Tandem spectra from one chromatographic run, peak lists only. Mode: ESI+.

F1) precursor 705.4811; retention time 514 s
(117.059, 41)
(175.109, 34)
(186.099, 37)
(313.186, 29)
(380.235, 25)
(389.241, 42)
(409.257, 38)
(438.280, 61)
(447.283, 42)
(467.301, 54)
(496.324, 33)
(525.346, 27)
(679.460, 30)
(686.803, 642)
(687.138, 676)
(687.470, 372)
(687.808, 142)
(688.145, 39)
(701.809, 32)
(702.147, 44)
(703.711, 25)
(705.478, 999)

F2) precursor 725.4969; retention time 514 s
(685.438, 999)
(686.441, 449)
(686.799, 27)
(687.135, 29)
(687.447, 89)
(705.481, 119)
(705.812, 135)
(706.150, 794)
(706.485, 793)
(706.819, 454)
(706.975, 42)
(707.153, 199)
(707.217, 55)
(707.482, 92)
(707.722, 36)
(721.491, 29)
(721.829, 60)
(721.982, 62)
(722.162, 56)
(722.234, 47)
(722.488, 47)
(725.496, 864)

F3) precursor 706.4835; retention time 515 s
(117.059, 6)
(389.241, 7)
(438.282, 7)
(467.305, 6)
(686.801, 82)
(687.135, 81)
(687.471, 47)
(687.804, 20)
(688.137, 6)
(706.483, 999)

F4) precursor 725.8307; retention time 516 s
(685.436, 774)
(686.440, 373)
(686.797, 27)
(687.134, 28)
(687.444, 90)
(705.477, 102)
(705.811, 112)
(706.148, 919)
(706.484, 871)
(706.818, 524)
(706.969, 29)
(707.152, 224)
(707.216, 38)
(707.483, 105)
(707.719, 29)
(707.820, 25)
(722.167, 28)
(722.230, 29)
(722.491, 36)
(722.723, 20)
(724.154, 17)
(725.831, 999)

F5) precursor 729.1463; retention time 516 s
(685.436, 713)
(686.440, 370)
(686.800, 58)
(687.136, 60)
(687.445, 97)
(688.451, 15)
(705.476, 107)
(705.811, 121)
(706.148, 899)
(706.483, 999)
(706.818, 594)
(707.153, 284)
(707.484, 115)
(707.818, 45)
(725.154, 25)
(725.496, 426)
(725.830, 897)
(726.165, 705)
(726.501, 324)
(726.835, 132)
(727.169, 33)
(727.494, 15)

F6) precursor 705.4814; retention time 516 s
(117.059, 54)
(175.107, 67)
(186.101, 37)
(233.155, 42)
(380.235, 36)
(389.244, 49)
(409.261, 50)
(438.280, 36)
(438.781, 37)
(447.285, 59)
(467.302, 66)
(496.323, 54)
(505.330, 46)
(554.365, 44)
(670.455, 37)
(679.455, 51)
(686.801, 475)
(687.135, 561)
(687.469, 285)
(687.805, 88)
(702.142, 45)
(705.476, 999)

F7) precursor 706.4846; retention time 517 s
(186.100, 5)
(389.241, 5)
(409.260, 6)
(447.285, 6)
(679.461, 5)
(686.801, 40)
(687.136, 44)
(687.471, 28)
(687.805, 11)
(688.137, 5)
(706.484, 999)

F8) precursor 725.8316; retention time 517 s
(685.436, 566)
(686.441, 267)
(687.134, 12)
(687.446, 57)
(705.477, 55)
(705.810, 72)
(706.149, 759)
(706.484, 773)
(706.818, 454)
(706.973, 20)
(707.152, 201)
(707.220, 36)
(707.482, 108)
(707.717, 20)
(707.824, 23)
(721.825, 12)
(721.982, 13)
(722.161, 18)
(722.227, 27)
(722.490, 37)
(724.151, 21)
(725.831, 999)

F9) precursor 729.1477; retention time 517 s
(685.437, 517)
(686.440, 269)
(686.803, 36)
(687.135, 34)
(687.447, 71)
(705.476, 76)
(705.812, 71)
(706.149, 920)
(706.484, 913)
(706.818, 572)
(706.970, 12)
(707.153, 285)
(707.486, 112)
(707.821, 39)
(725.157, 20)
(725.496, 505)
(725.831, 999)
(726.166, 759)
(726.500, 320)
(726.835, 125)
(727.167, 47)
(727.500, 15)

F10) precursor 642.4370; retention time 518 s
(99.044, 14)
(104.959, 13)
(157.095, 33)
(172.952, 9)
(206.121, 6)
(240.949, 7)
(254.964, 9)
(559.514, 28)
(560.523, 12)
(577.473, 30)
(578.477, 10)
(622.752, 19)
(623.089, 21)
(623.420, 10)
(628.411, 13)
(639.298, 7)
(642.436, 999)

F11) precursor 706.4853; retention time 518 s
(117.059, 5)
(438.283, 6)
(447.287, 6)
(467.305, 6)
(686.802, 23)
(687.136, 24)
(687.471, 16)
(706.485, 999)

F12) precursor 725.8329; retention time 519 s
(389.243, 8)
(685.438, 349)
(686.441, 188)
(687.446, 39)
(705.476, 30)
(705.812, 49)
(706.150, 624)
(706.484, 584)
(706.820, 381)
(706.971, 12)
(707.153, 158)
(707.223, 23)
(707.482, 79)
(707.724, 14)
(707.818, 16)
(707.971, 12)
(722.162, 15)
(722.231, 22)
(722.484, 31)
(722.734, 18)
(724.153, 12)
(725.832, 999)

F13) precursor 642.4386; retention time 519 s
(64.937, 6)
(80.994, 6)
(157.095, 20)
(186.972, 7)
(206.118, 8)
(240.947, 8)
(268.981, 6)
(559.517, 28)
(560.517, 12)
(577.479, 23)
(622.749, 11)
(623.086, 10)
(623.429, 7)
(628.096, 12)
(628.426, 12)
(640.423, 6)
(640.575, 6)
(640.916, 5)
(642.437, 999)

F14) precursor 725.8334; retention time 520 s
(438.284, 7)
(447.289, 8)
(685.439, 284)
(686.441, 132)
(687.445, 29)
(705.479, 15)
(705.817, 28)
(706.151, 590)
(706.486, 546)
(706.820, 335)
(706.971, 13)
(707.154, 157)
(707.220, 20)
(707.484, 61)
(707.726, 11)
(707.826, 14)
(721.831, 8)
(721.984, 8)
(722.163, 8)
(722.235, 20)
(722.487, 23)
(725.833, 999)

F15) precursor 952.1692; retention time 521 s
(157.096, 19)
(706.482, 17)
(871.594, 20)
(871.935, 28)
(872.264, 19)
(886.610, 19)
(890.943, 18)
(891.281, 28)
(891.609, 18)
(905.620, 26)
(905.956, 27)
(906.283, 21)
(906.625, 18)
(920.965, 28)
(934.970, 18)
(935.308, 26)
(935.631, 23)
(949.653, 36)
(949.983, 41)
(950.317, 41)
(950.648, 22)
(952.169, 999)

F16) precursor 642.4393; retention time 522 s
(157.095, 18)
(206.118, 7)
(215.146, 5)
(254.970, 6)
(295.177, 5)
(353.214, 6)
(429.286, 5)
(487.325, 7)
(559.516, 15)
(577.481, 28)
(578.482, 11)
(628.093, 11)
(628.425, 11)
(628.755, 9)
(638.771, 9)
(639.407, 10)
(640.928, 7)
(642.439, 999)

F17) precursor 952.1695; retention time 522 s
(157.096, 25)
(706.160, 14)
(706.487, 20)
(871.591, 22)
(871.927, 22)
(872.268, 21)
(890.950, 18)
(891.272, 23)
(891.616, 18)
(905.612, 15)
(905.953, 30)
(906.291, 33)
(920.624, 15)
(920.967, 20)
(934.975, 14)
(935.301, 21)
(935.635, 17)
(949.645, 19)
(949.976, 32)
(950.311, 36)
(950.660, 15)
(952.170, 999)

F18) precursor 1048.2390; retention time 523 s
(117.060, 11)
(175.108, 8)
(186.101, 12)
(447.286, 9)
(706.492, 7)
(706.820, 8)
(905.961, 8)
(920.631, 8)
(940.315, 7)
(952.171, 10)
(954.659, 8)
(968.987, 13)
(969.329, 13)
(969.666, 11)
(969.995, 8)
(988.334, 18)
(988.672, 14)
(989.010, 13)
(989.342, 12)
(1003.015, 8)
(1046.738, 17)
(1048.239, 999)

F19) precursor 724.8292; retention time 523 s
(685.439, 520)
(686.442, 223)
(687.447, 38)
(705.816, 21)
(706.151, 891)
(706.485, 999)
(706.820, 507)
(706.972, 22)
(707.154, 176)
(707.217, 27)
(707.487, 59)
(720.827, 21)
(721.162, 127)
(721.491, 245)
(721.733, 165)
(721.832, 97)
(721.984, 122)
(722.166, 37)
(722.235, 81)
(722.486, 58)
(722.736, 24)
(724.827, 489)

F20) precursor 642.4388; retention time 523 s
(64.936, 6)
(99.047, 6)
(104.958, 6)
(157.097, 16)
(172.956, 5)
(186.972, 5)
(215.144, 7)
(371.235, 8)
(438.275, 6)
(559.510, 14)
(560.523, 6)
(577.479, 35)
(578.483, 7)
(628.089, 8)
(628.422, 6)
(628.744, 8)
(639.458, 6)
(640.934, 7)
(642.438, 999)

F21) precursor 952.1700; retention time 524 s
(157.097, 15)
(706.149, 22)
(706.816, 14)
(871.596, 20)
(871.927, 34)
(872.262, 24)
(891.279, 22)
(891.611, 22)
(891.941, 19)
(905.616, 20)
(905.948, 23)
(906.289, 27)
(906.617, 15)
(920.631, 17)
(920.967, 17)
(921.296, 16)
(925.975, 14)
(934.974, 14)
(935.306, 13)
(949.649, 19)
(949.975, 24)
(952.169, 999)

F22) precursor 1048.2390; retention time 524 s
(117.059, 12)
(186.101, 11)
(233.155, 10)
(563.378, 9)
(621.420, 8)
(706.153, 9)
(853.597, 11)
(872.261, 8)
(920.636, 12)
(939.966, 11)
(951.670, 12)
(954.654, 11)
(968.998, 9)
(969.332, 12)
(969.675, 15)
(988.340, 14)
(988.679, 17)
(989.003, 17)
(1003.037, 8)
(1022.693, 11)
(1046.724, 19)
(1048.238, 999)

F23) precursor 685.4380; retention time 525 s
(642.106, 10)
(642.435, 9)
(642.775, 9)
(661.449, 34)
(661.784, 38)
(662.118, 18)
(662.444, 5)
(685.437, 999)

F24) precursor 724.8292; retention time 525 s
(117.059, 23)
(496.326, 23)
(685.438, 567)
(686.440, 207)
(687.445, 43)
(706.150, 855)
(706.483, 999)
(706.819, 531)
(707.154, 205)
(707.224, 24)
(707.485, 69)
(707.822, 24)
(721.160, 95)
(721.489, 233)
(721.733, 168)
(721.826, 71)
(721.981, 159)
(722.160, 29)
(722.231, 112)
(722.481, 59)
(722.734, 35)
(724.824, 596)

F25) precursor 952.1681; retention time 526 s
(157.096, 25)
(706.148, 20)
(706.479, 18)
(706.818, 16)
(871.593, 24)
(871.929, 27)
(872.270, 19)
(890.938, 19)
(891.272, 25)
(891.610, 30)
(905.615, 25)
(905.956, 44)
(906.285, 31)
(906.621, 17)
(920.628, 20)
(920.963, 23)
(925.630, 18)
(926.291, 16)
(935.306, 15)
(949.983, 20)
(950.647, 17)
(952.168, 999)

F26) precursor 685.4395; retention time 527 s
(642.098, 9)
(642.441, 6)
(642.771, 8)
(661.452, 30)
(661.785, 31)
(662.121, 19)
(662.456, 9)
(685.439, 999)

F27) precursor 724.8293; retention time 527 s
(117.059, 28)
(389.245, 32)
(496.323, 29)
(505.334, 27)
(685.439, 650)
(686.442, 273)
(687.444, 54)
(706.151, 999)
(706.485, 987)
(706.820, 558)
(707.155, 190)
(707.487, 64)
(721.163, 73)
(721.488, 222)
(721.733, 223)
(721.829, 78)
(721.984, 195)
(722.163, 30)
(722.233, 151)
(722.483, 81)
(722.735, 41)
(724.827, 733)

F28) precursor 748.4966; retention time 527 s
(706.150, 266)
(706.485, 259)
(706.817, 137)
(707.157, 69)
(724.825, 187)
(725.160, 221)
(725.498, 999)
(725.833, 904)
(726.168, 593)
(726.503, 288)
(726.835, 128)
(727.168, 31)
(732.492, 48)
(732.739, 56)
(732.986, 54)
(733.239, 36)
(744.508, 40)
(744.844, 331)
(745.180, 458)
(745.514, 322)
(745.846, 161)
(746.182, 54)

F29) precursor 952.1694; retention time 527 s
(157.097, 17)
(706.147, 17)
(706.487, 19)
(725.499, 19)
(871.598, 21)
(871.935, 24)
(890.941, 25)
(891.279, 57)
(891.614, 38)
(891.948, 21)
(905.617, 30)
(905.953, 44)
(906.284, 28)
(906.622, 32)
(920.959, 18)
(925.638, 29)
(925.966, 18)
(926.292, 16)
(949.639, 15)
(949.976, 20)
(950.638, 15)
(952.169, 999)

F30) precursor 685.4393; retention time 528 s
(642.106, 11)
(642.432, 6)
(661.451, 36)
(661.786, 53)
(662.122, 15)
(662.454, 8)
(685.439, 999)

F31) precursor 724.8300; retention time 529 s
(409.260, 33)
(447.286, 37)
(467.306, 39)
(496.328, 35)
(685.438, 703)
(686.442, 317)
(687.442, 60)
(706.151, 929)
(706.485, 999)
(706.820, 589)
(707.155, 190)
(707.485, 74)
(710.726, 33)
(721.159, 70)
(721.487, 222)
(721.734, 266)
(721.832, 57)
(721.985, 288)
(722.233, 194)
(722.488, 112)
(722.734, 59)
(724.827, 947)

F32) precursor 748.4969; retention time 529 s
(706.149, 172)
(706.484, 194)
(706.819, 115)
(707.156, 47)
(707.485, 32)
(724.827, 171)
(725.160, 185)
(725.497, 963)
(725.834, 999)
(726.168, 619)
(726.501, 272)
(726.837, 120)
(727.169, 39)
(732.739, 38)
(732.991, 57)
(733.241, 31)
(744.506, 55)
(744.846, 431)
(745.181, 619)
(745.515, 510)
(745.849, 222)
(746.182, 86)

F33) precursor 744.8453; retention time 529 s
(706.151, 59)
(706.488, 66)
(706.822, 62)
(720.827, 39)
(721.162, 31)
(721.494, 38)
(721.734, 23)
(721.979, 25)
(724.826, 172)
(725.160, 184)
(725.498, 999)
(725.833, 993)
(726.167, 618)
(726.503, 269)
(726.836, 100)
(732.742, 22)
(732.988, 22)
(740.848, 28)
(741.177, 122)
(741.510, 72)
(741.844, 31)
(744.845, 857)

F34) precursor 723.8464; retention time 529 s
(117.060, 50)
(380.235, 37)
(389.245, 46)
(409.257, 37)
(447.286, 49)
(467.303, 51)
(525.348, 53)
(685.438, 999)
(686.444, 356)
(687.451, 53)
(706.151, 740)
(706.485, 716)
(706.821, 405)
(707.157, 95)
(720.493, 73)
(720.826, 245)
(721.161, 177)
(721.487, 403)
(721.733, 458)
(721.830, 48)
(721.984, 444)
(722.236, 273)

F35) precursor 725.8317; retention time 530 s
(117.060, 7)
(175.108, 6)
(186.101, 6)
(389.240, 6)
(409.258, 6)
(438.279, 5)
(447.287, 7)
(467.303, 7)
(685.437, 108)
(686.440, 54)
(687.444, 12)
(706.148, 175)
(706.484, 166)
(706.818, 98)
(707.152, 45)
(707.485, 18)
(721.982, 8)
(722.228, 16)
(722.483, 15)
(722.734, 9)
(725.831, 999)

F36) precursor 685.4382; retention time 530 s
(642.437, 6)
(661.452, 31)
(661.787, 34)
(662.117, 22)
(662.450, 9)
(662.791, 6)
(681.808, 6)
(683.431, 6)
(685.436, 999)

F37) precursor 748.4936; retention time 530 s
(706.150, 144)
(706.484, 128)
(706.817, 92)
(707.153, 37)
(724.826, 129)
(725.159, 165)
(725.496, 991)
(725.831, 999)
(726.165, 648)
(726.500, 298)
(726.832, 110)
(727.168, 38)
(732.489, 31)
(732.739, 34)
(733.236, 28)
(744.503, 37)
(744.843, 558)
(745.179, 813)
(745.513, 590)
(745.848, 292)
(746.182, 101)
(746.516, 39)

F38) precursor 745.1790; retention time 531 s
(706.148, 37)
(706.483, 63)
(706.818, 30)
(720.826, 22)
(721.489, 18)
(721.729, 25)
(724.824, 118)
(725.159, 161)
(725.495, 941)
(725.831, 917)
(726.165, 600)
(726.499, 260)
(726.834, 106)
(727.167, 25)
(732.493, 18)
(732.734, 28)
(732.986, 15)
(741.181, 18)
(741.512, 63)
(741.845, 23)
(743.498, 38)
(745.178, 999)

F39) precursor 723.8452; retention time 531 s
(186.099, 61)
(409.260, 52)
(438.281, 56)
(438.783, 49)
(447.286, 51)
(467.301, 56)
(496.326, 55)
(685.437, 999)
(686.440, 360)
(687.445, 48)
(706.148, 581)
(706.484, 568)
(706.818, 304)
(707.152, 63)
(720.486, 85)
(720.822, 150)
(721.158, 132)
(721.482, 361)
(721.732, 520)
(721.826, 57)
(721.982, 433)
(722.232, 310)

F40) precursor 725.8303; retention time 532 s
(117.058, 6)
(186.100, 6)
(389.243, 6)
(409.259, 6)
(438.280, 6)
(447.285, 5)
(467.302, 6)
(496.322, 8)
(525.346, 5)
(685.436, 91)
(686.439, 45)
(687.441, 10)
(706.147, 110)
(706.482, 105)
(706.817, 62)
(707.152, 26)
(707.484, 10)
(721.982, 7)
(722.229, 14)
(722.481, 13)
(722.732, 6)
(725.830, 999)

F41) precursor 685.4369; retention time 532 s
(642.099, 5)
(642.425, 5)
(661.451, 38)
(661.781, 41)
(662.117, 35)
(662.451, 16)
(662.788, 6)
(681.805, 5)
(682.433, 5)
(683.427, 7)
(685.436, 999)

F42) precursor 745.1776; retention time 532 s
(467.304, 14)
(706.151, 22)
(706.489, 29)
(706.816, 13)
(720.817, 13)
(721.728, 19)
(721.985, 17)
(722.228, 13)
(724.822, 93)
(725.160, 115)
(725.496, 847)
(725.830, 806)
(725.988, 15)
(726.166, 455)
(726.498, 210)
(726.835, 66)
(727.166, 25)
(732.738, 15)
(741.175, 18)
(741.507, 32)
(743.496, 36)
(745.178, 999)

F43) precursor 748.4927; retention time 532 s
(706.148, 77)
(706.482, 82)
(706.819, 41)
(707.153, 24)
(724.824, 80)
(725.159, 106)
(725.496, 932)
(725.831, 989)
(726.165, 596)
(726.500, 275)
(726.834, 116)
(727.168, 40)
(732.742, 28)
(732.992, 19)
(744.505, 40)
(744.844, 659)
(745.179, 999)
(745.513, 705)
(745.847, 355)
(746.181, 139)
(746.515, 55)
(746.850, 19)

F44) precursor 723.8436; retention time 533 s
(175.108, 49)
(389.243, 52)
(409.256, 55)
(438.278, 53)
(447.285, 57)
(467.304, 61)
(496.324, 57)
(621.416, 44)
(685.436, 999)
(686.440, 332)
(687.441, 47)
(706.149, 414)
(706.483, 398)
(706.820, 189)
(707.151, 52)
(720.485, 62)
(720.822, 101)
(721.156, 113)
(721.481, 350)
(721.731, 414)
(721.981, 407)
(722.232, 310)

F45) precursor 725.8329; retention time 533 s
(117.059, 6)
(175.108, 6)
(389.243, 7)
(409.258, 7)
(438.279, 6)
(467.306, 5)
(685.438, 83)
(686.440, 40)
(687.443, 8)
(706.150, 65)
(706.485, 68)
(706.819, 41)
(707.152, 18)
(707.490, 5)
(721.982, 6)
(722.236, 15)
(722.484, 10)
(722.733, 8)
(725.832, 999)

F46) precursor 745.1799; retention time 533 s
(706.484, 20)
(710.725, 13)
(710.976, 13)
(721.162, 13)
(721.481, 11)
(721.731, 11)
(722.231, 13)
(724.826, 61)
(725.161, 63)
(725.497, 762)
(725.736, 18)
(725.832, 702)
(726.167, 431)
(726.501, 200)
(726.835, 72)
(727.170, 24)
(732.488, 11)
(741.172, 13)
(741.510, 40)
(741.848, 13)
(743.498, 31)
(745.180, 999)

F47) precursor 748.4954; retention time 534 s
(706.147, 55)
(706.482, 43)
(706.820, 30)
(707.151, 16)
(724.825, 77)
(725.160, 69)
(725.497, 783)
(725.831, 883)
(726.166, 575)
(726.499, 272)
(726.836, 119)
(727.169, 27)
(732.742, 21)
(732.987, 22)
(744.508, 35)
(744.845, 613)
(745.179, 999)
(745.513, 799)
(745.848, 364)
(746.183, 126)
(746.514, 48)
(746.849, 20)

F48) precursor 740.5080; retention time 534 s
(117.059, 29)
(175.108, 29)
(438.279, 31)
(583.400, 21)
(706.151, 21)
(715.479, 31)
(715.812, 49)
(716.156, 29)
(721.482, 85)
(721.735, 130)
(721.979, 82)
(722.233, 86)
(722.480, 39)
(725.241, 32)
(725.493, 44)
(725.832, 27)
(736.488, 24)
(736.741, 43)
(736.991, 66)
(737.237, 36)
(737.494, 37)
(740.507, 999)

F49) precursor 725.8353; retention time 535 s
(117.060, 5)
(389.248, 5)
(409.262, 6)
(438.283, 7)
(447.291, 5)
(467.304, 6)
(496.324, 6)
(554.370, 6)
(685.440, 71)
(686.444, 35)
(687.444, 7)
(706.154, 37)
(706.486, 39)
(706.822, 24)
(707.155, 9)
(710.730, 6)
(722.235, 10)
(722.487, 6)
(722.737, 6)
(725.835, 999)

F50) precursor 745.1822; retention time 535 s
(447.289, 11)
(496.329, 8)
(706.488, 8)
(710.732, 11)
(721.985, 14)
(724.828, 29)
(725.162, 34)
(725.229, 8)
(725.501, 618)
(725.739, 12)
(725.835, 606)
(725.984, 11)
(726.170, 398)
(726.504, 172)
(726.843, 57)
(727.168, 22)
(732.490, 9)
(732.741, 11)
(741.514, 20)
(741.844, 13)
(743.494, 18)
(745.182, 999)

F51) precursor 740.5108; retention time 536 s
(117.059, 32)
(447.287, 29)
(467.305, 30)
(496.328, 24)
(699.966, 26)
(715.486, 34)
(715.816, 32)
(721.485, 83)
(721.733, 130)
(721.984, 108)
(722.234, 74)
(722.483, 57)
(722.743, 27)
(725.236, 28)
(725.497, 57)
(725.838, 38)
(736.508, 27)
(736.745, 53)
(736.998, 97)
(737.247, 47)
(737.496, 58)
(740.510, 999)

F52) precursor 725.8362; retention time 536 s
(117.060, 5)
(409.261, 7)
(438.284, 6)
(467.305, 6)
(496.326, 6)
(685.440, 58)
(686.444, 29)
(687.446, 5)
(706.153, 20)
(706.488, 24)
(706.821, 13)
(707.157, 6)
(710.730, 5)
(722.238, 10)
(722.485, 9)
(725.836, 999)

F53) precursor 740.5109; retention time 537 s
(117.059, 46)
(175.109, 35)
(186.102, 37)
(380.240, 34)
(409.260, 29)
(438.283, 28)
(447.289, 37)
(699.977, 36)
(710.732, 30)
(720.828, 29)
(721.486, 73)
(721.737, 126)
(721.985, 127)
(722.235, 56)
(722.487, 32)
(725.499, 80)
(725.843, 37)
(736.743, 44)
(736.998, 71)
(737.246, 50)
(737.504, 67)
(740.512, 999)

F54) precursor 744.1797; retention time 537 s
(389.241, 15)
(661.795, 15)
(710.733, 22)
(724.829, 24)
(725.000, 17)
(725.165, 35)
(725.244, 25)
(725.501, 881)
(725.744, 22)
(725.836, 999)
(725.966, 18)
(726.170, 553)
(726.505, 207)
(726.841, 73)
(727.174, 23)
(740.178, 40)
(740.512, 288)
(740.845, 323)
(741.180, 167)
(741.513, 59)
(741.849, 19)
(744.177, 393)

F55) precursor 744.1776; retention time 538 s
(409.259, 15)
(710.977, 17)
(721.483, 16)
(721.731, 14)
(724.831, 17)
(724.990, 20)
(725.158, 22)
(725.238, 19)
(725.500, 878)
(725.741, 20)
(725.835, 999)
(726.171, 536)
(726.504, 190)
(726.839, 68)
(727.172, 14)
(740.175, 27)
(740.510, 220)
(740.845, 275)
(741.180, 152)
(741.511, 61)
(741.848, 17)
(744.176, 432)

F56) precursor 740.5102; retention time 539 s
(157.075, 35)
(186.101, 44)
(409.259, 43)
(438.284, 43)
(447.285, 45)
(496.325, 42)
(721.483, 83)
(721.736, 101)
(721.987, 103)
(722.236, 96)
(722.490, 48)
(724.988, 39)
(725.239, 60)
(725.498, 88)
(725.834, 49)
(726.173, 42)
(736.498, 61)
(736.746, 106)
(736.995, 106)
(737.248, 63)
(737.498, 81)
(740.509, 999)

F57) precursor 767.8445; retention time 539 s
(685.442, 58)
(706.822, 50)
(725.499, 475)
(725.835, 549)
(726.170, 303)
(726.502, 129)
(740.509, 52)
(744.176, 177)
(744.509, 289)
(744.846, 952)
(745.183, 999)
(745.516, 628)
(745.850, 317)
(746.184, 138)
(746.517, 60)
(747.001, 50)
(747.254, 149)
(747.504, 149)
(747.753, 89)
(764.192, 186)
(764.524, 184)
(764.862, 82)

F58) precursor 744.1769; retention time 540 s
(438.282, 12)
(467.301, 13)
(661.452, 15)
(662.123, 13)
(710.730, 21)
(710.977, 14)
(724.826, 16)
(725.158, 15)
(725.231, 18)
(725.498, 990)
(725.744, 25)
(725.832, 999)
(726.167, 578)
(726.502, 206)
(726.833, 90)
(740.170, 33)
(740.509, 213)
(740.844, 210)
(741.178, 119)
(741.511, 49)
(741.844, 19)
(744.174, 452)

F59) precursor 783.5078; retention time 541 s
(725.498, 791)
(725.832, 999)
(726.168, 644)
(726.502, 293)
(726.836, 121)
(727.172, 37)
(736.492, 33)
(744.845, 41)
(745.182, 29)
(747.001, 47)
(747.249, 48)
(747.505, 55)
(747.757, 30)
(759.185, 30)
(759.525, 90)
(759.855, 89)
(760.188, 53)
(760.531, 33)
(763.523, 49)
(763.856, 34)
(764.196, 39)
(764.528, 26)

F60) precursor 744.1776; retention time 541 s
(117.059, 17)
(389.243, 19)
(409.261, 18)
(447.284, 16)
(710.728, 18)
(721.482, 16)
(725.244, 23)
(725.498, 960)
(725.735, 24)
(725.833, 999)
(725.984, 16)
(726.167, 615)
(726.501, 203)
(726.834, 72)
(727.175, 19)
(740.174, 18)
(740.509, 157)
(740.841, 169)
(741.178, 97)
(741.513, 35)
(741.841, 18)
(744.174, 491)

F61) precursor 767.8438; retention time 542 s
(685.438, 43)
(725.498, 458)
(725.834, 482)
(726.167, 256)
(726.501, 118)
(726.840, 41)
(744.173, 171)
(744.507, 264)
(744.845, 922)
(745.181, 999)
(745.514, 618)
(745.849, 292)
(746.182, 134)
(747.254, 124)
(747.503, 113)
(747.754, 98)
(748.006, 47)
(764.191, 239)
(764.527, 251)
(764.861, 168)
(765.196, 76)
(765.528, 45)

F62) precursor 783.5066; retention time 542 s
(725.499, 896)
(725.833, 999)
(726.169, 662)
(726.502, 315)
(726.835, 115)
(727.171, 44)
(736.496, 31)
(744.847, 39)
(745.180, 39)
(747.000, 56)
(747.252, 57)
(747.502, 72)
(759.523, 125)
(759.854, 96)
(760.189, 82)
(760.522, 43)
(763.521, 40)
(763.854, 43)
(764.190, 51)
(764.530, 43)
(779.873, 29)
(780.522, 28)

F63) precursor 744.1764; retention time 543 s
(438.281, 15)
(447.289, 18)
(467.304, 16)
(505.336, 15)
(710.472, 16)
(725.166, 14)
(725.237, 37)
(725.498, 979)
(725.740, 28)
(725.833, 999)
(725.990, 20)
(726.168, 537)
(726.501, 204)
(726.837, 65)
(727.168, 21)
(737.509, 14)
(740.182, 18)
(740.508, 147)
(740.843, 154)
(741.177, 93)
(741.505, 33)
(744.173, 484)

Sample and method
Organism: Paenibacillus
Instrument: impact HD
Run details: material: bacterial culture extract; treatment: no additive; time: 48 h; medium: BHI
Project: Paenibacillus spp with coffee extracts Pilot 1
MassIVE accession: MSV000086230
